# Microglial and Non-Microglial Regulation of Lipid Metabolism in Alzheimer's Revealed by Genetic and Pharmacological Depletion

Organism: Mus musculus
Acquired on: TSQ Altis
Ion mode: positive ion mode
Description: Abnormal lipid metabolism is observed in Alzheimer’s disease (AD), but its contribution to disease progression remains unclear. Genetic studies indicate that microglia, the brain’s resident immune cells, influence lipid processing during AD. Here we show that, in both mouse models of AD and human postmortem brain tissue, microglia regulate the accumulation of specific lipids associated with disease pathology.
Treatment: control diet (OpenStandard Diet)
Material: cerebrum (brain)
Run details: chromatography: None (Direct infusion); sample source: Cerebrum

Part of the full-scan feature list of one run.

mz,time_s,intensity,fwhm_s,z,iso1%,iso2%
975.2,349,5.5e4,15,-,-,-
657.2,350,9.3e4,8,-,-,-
617.9,350,8.9e4,9,-,-,-
629.2,350,8.7e4,13,-,-,-
917.6,350,7.4e4,20,-,-,-
938.3,350,7.2e4,7,-,-,-
978.4,350,5.5e4,7,-,-,-
925.8,350,5.4e4,14,-,-,-
950.0,350,5.4e4,5,-,-,-
993.8,351,8.0e4,12,-,-,-
869.5,351,8.0e4,14,-,-,-
864.2,351,8.0e4,6,-,-,-
639.4,351,8.0e4,13,-,-,-
958.9,351,7.7e4,3,-,-,-
973.3,351,7.2e4,32,-,-,-
665.8,351,7.0e4,18,-,-,-
916.8,351,6.6e4,29,-,-,-
929.1,351,5.6e4,7,-,-,-
879.8,352,9.8e4,10,-,-,-
847.3,352,8.9e4,10,-,-,-
716.2,352,8.3e4,30,-,-,-
948.4,352,8.0e4,8,1,82,-
602.9,352,7.3e4,19,-,-,-
927.4,352,6.2e4,14,-,-,-
970.9,352,5.9e4,11,-,-,-
728.1,353,9.2e4,14,-,-,-
601.2,353,9.0e4,14,-,-,-
657.9,353,8.4e4,14,-,-,-
876.5,353,8.2e4,19,-,-,-
719.5,353,7.6e4,18,-,-,-
995.7,353,6.1e4,11,-,-,-
904.2,353,5.4e4,8,-,-,-
870.9,354,8.9e4,13,-,-,-
633.0,354,8.2e4,10,-,-,-
868.3,354,8.1e4,12,-,-,-
685.0,354,7.9e4,7,-,-,-
943.0,354,6.3e4,7,-,-,-
744.1,354,1.0e5,6,-,-,-
647.3,354,8.3e4,7,-,-,-
676.2,354,7.9e4,13,-,-,-
612.0,354,7.7e4,6,-,-,-
927.9,354,7.4e4,30,-,-,-
614.3,354,7.0e4,10,-,-,-
911.7,354,6.7e4,4,-,-,-
733.4,354,6.7e4,6,-,-,-
879.2,354,6.4e4,22,-,-,-
952.4,354,5.7e4,9,-,-,-
951.4,354,4.6e4,10,-,-,-
691.2,355,9.9e4,15,-,-,-
668.6,355,8.3e4,18,-,-,-
876.1,355,7.4e4,7,-,-,-
648.2,355,7.4e4,14,-,-,-
668.2,355,6.7e4,6,-,-,-
687.6,355,6.7e4,10,-,-,-
607.7,355,6.7e4,34,-,-,-
914.6,356,9.7e4,23,-,-,-
654.4,356,9.6e4,21,-,-,-
957.2,356,7.0e4,7,-,-,-
998.0,356,6.9e4,4,-,-,-
877.3,356,6.9e4,21,-,-,-
919.4,356,6.8e4,10,-,-,-
809.9,356,6.7e4,11,-,-,-
646.2,356,5.9e4,6,-,-,-
964.6,357,7.7e4,16,-,-,-
720.1,357,7.2e4,17,-,-,-
863.1,357,6.7e4,4,-,-,-
921.2,357,6.6e4,10,-,-,-
873.2,357,6.5e4,22,-,-,-
950.5,357,6.5e4,12,-,-,-
973.7,357,6.0e4,11,-,-,-
926.3,357,5.5e4,6,-,-,-
966.3,357,5.3e4,5,-,-,-
948.0,357,5.0e4,7,-,-,-
982.1,357,4.9e4,10,-,-,-
667.9,358,1.0e5,4,-,-,-
856.7,358,9.2e4,18,-,-,-
996.2,358,8.7e4,31,-,-,-
863.9,358,7.9e4,10,-,-,-
672.9,358,7.0e4,5,-,-,-
630.1,358,6.8e4,13,-,-,-
910.5,358,6.3e4,26,-,-,-
996.9,358,6.1e4,2,-,-,-
730.7,358,1.0e5,23,-,-,-
895.2,358,8.1e4,16,-,-,-
969.9,358,7.3e4,13,-,-,-
939.4,358,6.4e4,7,-,-,-
983.5,358,5.9e4,11,-,-,-
717.1,359,1.1e5,18,-,-,-
613.4,359,9.1e4,10,-,-,-
664.9,359,7.7e4,25,-,-,-
939.7,359,7.5e4,21,-,-,-
642.0,359,7.5e4,9,-,-,-
855.1,359,5.8e4,6,-,-,-
619.9,360,8.0e4,22,-,-,-
603.5,360,7.9e4,12,-,-,-
875.1,360,7.6e4,10,-,-,-
870.1,360,7.3e4,6,-,-,-
650.7,360,6.6e4,5,-,-,-
935.1,360,6.5e4,10,-,-,-
934.0,360,6.3e4,20,-,-,-
715.7,360,6.3e4,8,-,-,-
602.1,360,5.5e4,7,-,-,-
851.1,361,1.1e5,9,-,-,-
649.7,361,8.4e4,14,-,-,-
881.1,361,6.9e4,26,-,-,-
662.4,361,6.4e4,15,-,-,-
930.5,361,6.2e4,28,-,-,-
945.0,361,5.9e4,5,-,-,-
713.0,361,5.2e4,8,-,-,-
976.8,361,4.5e4,10,1,86,-
913.9,362,1.2e5,23,-,-,-
711.5,362,1.2e5,12,-,-,-
905.9,362,9.6e4,5,1,68,-
903.7,362,9.3e4,16,-,-,-
719.0,362,7.9e4,25,-,-,-
666.3,362,7.8e4,10,-,-,-
665.5,362,7.8e4,7,-,-,-
901.6,362,7.5e4,8,-,-,-
942.4,362,7.3e4,16,-,-,-
937.4,362,7.0e4,40,-,-,-
968.6,362,7.0e4,9,-,-,-
911.2,362,6.8e4,7,-,-,-
912.9,362,6.8e4,12,-,-,-
955.5,362,5.6e4,19,-,-,-
970.5,362,5.4e4,8,-,-,-
635.6,362,8.7e4,18,-,-,-
830.1,362,6.7e4,7,-,-,-
925.5,362,6.3e4,10,-,-,-
979.4,362,6.3e4,13,-,-,-
878.2,362,5.8e4,6,-,-,-
974.3,362,4.8e4,23,-,-,-
647.6,363,6.9e4,11,1,55,-
992.4,363,5.9e4,5,-,-,-
985.0,363,5.4e4,10,-,-,-
869.5,364,9.2e4,10,-,-,-
639.1,364,8.4e4,6,-,-,-
862.6,364,7.9e4,6,-,-,-
825.0,364,7.6e4,6,-,-,-
906.5,364,7.5e4,6,-,-,-
714.9,364,7.0e4,9,-,-,-
686.8,364,5.8e4,10,-,-,-
947.2,364,5.4e4,7,-,-,-
616.4,365,1.1e5,10,-,-,-
895.8,365,8.2e4,18,-,-,-
617.6,365,7.8e4,10,-,-,-
934.5,365,7.0e4,26,1,83,-
973.8,365,6.1e4,8,-,-,-
958.6,365,5.9e4,17,-,-,-
986.0,365,5.9e4,20,-,-,-
912.1,365,5.5e4,10,-,-,-
949.2,365,5.4e4,6,-,-,-
946.4,365,4.9e4,10,-,-,-
827.8,366,9.9e4,14,-,-,-
965.0,366,9.6e4,4,-,-,-
860.0,366,7.2e4,9,-,-,-
966.5,366,6.9e4,10,-,-,-
614.7,366,6.7e4,13,-,-,-
931.8,366,5.7e4,18,-,-,-
612.4,366,5.0e4,7,-,-,-
651.3,366,9.3e4,20,1,65,-
690.1,366,7.7e4,13,-,-,-
645.3,366,7.1e4,8,-,-,-
900.9,366,6.6e4,23,-,-,-
998.5,366,6.5e4,17,-,-,-
997.4,366,6.1e4,8,-,-,-
843.7,366,6.0e4,6,-,-,-
907.9,366,5.8e4,10,-,-,-
938.6,366,5.7e4,42,-,-,-
923.4,366,5.5e4,14,-,-,-
885.3,366,5.4e4,5,-,-,-
959.1,366,5.3e4,15,-,-,-
982.0,366,4.8e4,9,-,-,-
750.1,367,1.1e5,13,-,-,-
732.2,367,7.7e4,10,-,-,-
613.9,367,7.6e4,20,-,-,-
691.6,367,7.6e4,27,-,-,-
963.4,367,7.1e4,5,-,-,-
977.3,367,7.0e4,9,-,-,-
714.1,367,6.8e4,21,-,-,-
634.8,367,6.3e4,14,-,-,-
702.1,367,6.2e4,10,-,-,-
988.6,367,5.7e4,5,-,-,-
891.0,367,5.6e4,8,-,-,-
666.2,367,5.6e4,9,-,-,-
959.9,367,5.4e4,11,-,-,-
986.3,368,1.1e5,8,1,64,-
733.1,368,1.1e5,17,-,-,-
920.4,368,1.1e5,9,1,70,-
705.3,368,8.3e4,10,-,-,-
901.8,368,8.3e4,6,-,-,-
919.9,368,7.9e4,5,-,-,-
893.0,368,7.6e4,14,-,-,-
656.1,368,7.5e4,12,-,-,-
727.2,368,7.3e4,7,-,-,-
657.6,368,7.2e4,10,-,-,-
605.2,368,6.5e4,14,-,-,-
666.8,368,6.4e4,10,-,-,-
691.1,368,6.3e4,9,-,-,-
914.5,368,6.3e4,20,-,-,-
936.9,368,6.2e4,11,-,-,-
